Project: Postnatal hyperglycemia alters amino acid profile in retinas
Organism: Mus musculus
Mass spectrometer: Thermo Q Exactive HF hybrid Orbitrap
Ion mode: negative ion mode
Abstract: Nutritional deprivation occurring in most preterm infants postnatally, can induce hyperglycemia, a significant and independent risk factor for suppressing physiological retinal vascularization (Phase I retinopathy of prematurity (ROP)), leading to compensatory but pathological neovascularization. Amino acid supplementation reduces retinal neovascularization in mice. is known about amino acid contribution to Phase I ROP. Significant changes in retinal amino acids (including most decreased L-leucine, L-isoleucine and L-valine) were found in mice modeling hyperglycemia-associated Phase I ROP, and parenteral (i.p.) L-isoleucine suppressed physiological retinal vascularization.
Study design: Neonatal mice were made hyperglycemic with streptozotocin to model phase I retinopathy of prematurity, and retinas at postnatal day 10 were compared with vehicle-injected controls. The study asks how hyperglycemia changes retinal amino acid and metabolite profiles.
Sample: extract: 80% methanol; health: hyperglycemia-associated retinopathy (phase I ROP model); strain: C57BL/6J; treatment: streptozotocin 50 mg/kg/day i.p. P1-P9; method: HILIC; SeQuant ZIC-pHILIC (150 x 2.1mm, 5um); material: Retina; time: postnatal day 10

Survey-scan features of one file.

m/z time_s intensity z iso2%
106.0597 173 9.0e4 - -
106.0204 173 7.8e4 - -
281.1438 173 5.8e4 - -
227.0612 173 4.1e4 - -
148.0249 173 2.2e4 - -
277.1077 173 2.2e4 - -
311.1861 173 2.1e4 - -
478.2942 173 2.0e4 - -
344.1396 173 2.0e4 - -
249.1128 173 2.0e4 - -
155.1066 174 5.5e4 - -
163.1118 174 3.6e4 - -
166.0395 174 2.7e4 - -
134.8636 174 2.4e4 - -
333.1973 174 2.3e4 - -
228.1183 174 1.9e4 - -
244.1198 174 1.9e4 - -
174.0238 174 1.8e4 - -
226.1091 174 1.7e4 - -
132.8667 176 4.4e4 - -
256.1007 176 4.1e4 - -
556.3258 176 4.0e4 - -
201.1124 176 3.9e4 - -
285.1817 176 3.9e4 - -
177.0911 176 3.7e4 - -
228.1216 176 3.0e4 - -
199.1331 176 3.0e4 - -
452.2783 176 2.9e4 - -
153.0177 176 2.5e4 - -
315.1747 176 2.3e4 - -
133.0115 176 2.0e4 - -
501.2819 176 1.8e4 - -
72.0079 176 1.8e4 - -
329.2331 176 1.8e4 - -
167.0368 176 1.7e4 - -
221.0813 177 7.9e4 - -
173.1173 179 6.1e4 - -
116.9274 179 5.5e4 - -
202.0535 179 2.8e4 - -
305.1180 179 2.4e4 - -
165.0546 180 3.3e4 - -
198.0698 182 1.3e5 - -
156.0590 182 3.3e4 - -
301.1571 182 2.4e4 - -
353.2331 182 2.0e4 - -
170.9959 183 2.0e4 - -
141.0910 185 5.5e4 - -
242.1756 186 7.1e4 1 -
173.0744 186 6.9e4 - -
321.1917 186 2.1e4 - -
185.1172 187 4.8e4 - -
207.1018 187 3.6e4 - -
179.0704 187 2.3e4 - -
212.0743 188 1.0e5 - -
225.0070 188 6.5e4 - -
76.9689 188 4.5e4 - -
184.9670 188 3.3e4 - -
237.1127 188 3.1e4 - -
67.0289 188 2.1e4 - -
277.1553 188 1.9e4 - -
206.0461 188 1.9e4 - -
142.0988 188 1.6e4 - -
227.0707 190 5.5e4 - -
178.0864 190 4.8e4 - -
159.0835 190 4.5e4 - -
225.1125 190 2.8e4 - -
313.1190 190 2.7e4 - -
182.0925 190 2.1e4 - -
156.9420 190 2.1e4 - -
179.0564 190 2.0e4 - -
188.0741 190 2.0e4 - -
246.1130 191 1.7e4 - -
243.1708 192 2.3e4 - -
155.1179 192 2.1e4 - -
198.9534 192 1.9e4 - -
145.0858 194 1.1e5 - -
188.0377 194 7.6e4 - -
279.0330 194 3.7e4 - -
213.1124 194 2.1e4 - -
369.2280 195 3.5e4 - -
165.0545 196 1.5e5 - -
530.2792 196 1.3e5 - -
157.0858 196 1.1e5 - -
199.0603 196 4.0e4 - -
202.1075 198 1.4e5 - -
353.5414 198 9.8e4 - -
917.9825 198 7.5e4 - -
155.0701 198 7.1e4 - -
228.9821 198 5.5e4 - -
461.7679 199 1.1e5 - -
112.6523 199 9.6e4 - -
279.3412 199 9.4e4 - -
628.5181 199 8.5e4 - -
226.2665 199 7.5e4 - -
78.2928 199 7.4e4 - -
88.3854 199 7.2e4 - -
186.9964 199 6.1e4 - -
112.6553 201 1.2e5 - -
133.8856 201 6.1e4 - -
69.8355 201 5.9e4 - -
78.2934 201 5.0e4 - -
213.9630 202 1.4e5 - -
283.1183 202 7.1e4 - -
93.0177 202 7.0e4 - -
133.8868 202 6.5e4 - -
186.9979 202 6.5e4 - -
100.5636 202 6.2e4 - -
115.4428 204 8.9e4 - -
80.0105 204 8.4e4 - -
157.1297 204 6.8e4 - -
222.8419 205 9.3e4 - -
222.8469 205 8.3e4 - -
112.6532 205 6.8e4 - -
175.0269 205 5.6e4 - -
461.7609 205 5.5e4 - -
113.3167 206 8.5e4 - -
905.0622 206 8.4e4 - -
294.9032 206 7.7e4 - -
156.9420 206 7.2e4 - -
171.1380 206 6.5e4 - -
174.9429 206 5.7e4 - -
206.0460 206 5.4e4 - -
204.9124 206 4.4e4 - -
202.0726 208 1.3e5 - -
149.0458 208 1.2e5 - -
115.0752 208 1.1e5 - -
80.0106 208 8.1e4 - -
200.0934 208 8.0e4 - -
204.0881 208 5.1e4 - -
166.9563 209 1.4e5 - -
124.0003 210 6.2e4 - -
106.0202 210 5.6e4 - -
164.0818 210 5.6e4 - -
187.0616 210 5.4e4 - -
222.9142 210 4.7e4 - -
135.0439 212 1.3e5 - -
74.9895 212 6.4e4 - -
334.8959 212 5.0e4 - -
171.0111 212 4.2e4 - -
166.0610 212 3.7e4 - -
284.2673 212 2.7e4 - -
268.9240 212 2.6e4 - -
68.9844 213 1.2e5 - -
160.0426 213 7.0e4 - -
256.2359 213 4.1e4 - -
141.1022 213 3.9e4 - -
154.9462 214 3.3e4 - -
250.0362 214 3.2e4 - -
151.9966 214 2.6e4 - -
211.1443 214 1.9e4 - -
235.9529 216 2.7e4 - -
164.0707 216 1.8e4 - -
216.0805 217 4.9e4 - -
272.0184 217 3.5e4 - -
126.0297 217 2.4e4 - -
185.0812 217 2.1e4 - -
148.9997 218 1.2e5 - -
116.9331 218 4.4e4 - -
220.0642 218 3.1e4 - -
234.0766 218 2.3e4 - -
262.9071 218 2.2e4 - -
188.0931 218 2.1e4 - -
217.0644 218 1.8e4 - -
92.0205 219 7.4e4 - -
135.0300 221 2.5e4 - -
312.0109 221 2.2e4 - -
166.9774 222 3.4e4 - -
134.0058 222 2.2e4 - -
146.9648 222 1.8e4 - -
166.0169 225 2.4e4 - -
122.9663 226 1.1e5 - -
93.0177 226 4.8e4 - -
91.0050 228 2.1e4 - -
135.0301 229 4.2e4 - -
185.0824 229 3.8e4 - -
151.0614 229 3.6e4 - -
193.0722 229 2.6e4 - -
120.0191 229 2.5e4 - -
154.0610 229 2.5e4 - -
100.0392 229 2.4e4 - -
143.0352 229 2.0e4 - -
119.0351 229 1.8e4 - -
179.0565 229 1.7e4 - -
147.0301 229 1.6e4 - -
134.0348 230 1.4e5 - -
118.0399 230 1.4e5 - -
172.0619 230 9.2e4 - -
134.0712 230 8.5e4 - -
162.0774 230 6.0e4 - -
96.0556 230 5.9e4 - -
135.0552 230 3.4e4 - -
146.0348 230 3.2e4 - -
137.0457 230 2.9e4 - -
93.0083 230 2.9e4 - -
173.0459 230 2.8e4 - -
158.0712 230 2.7e4 - -
108.0321 230 2.6e4 - -
107.0550 230 2.5e4 - -
188.0932 230 2.4e4 - -
156.0556 230 2.3e4 - -
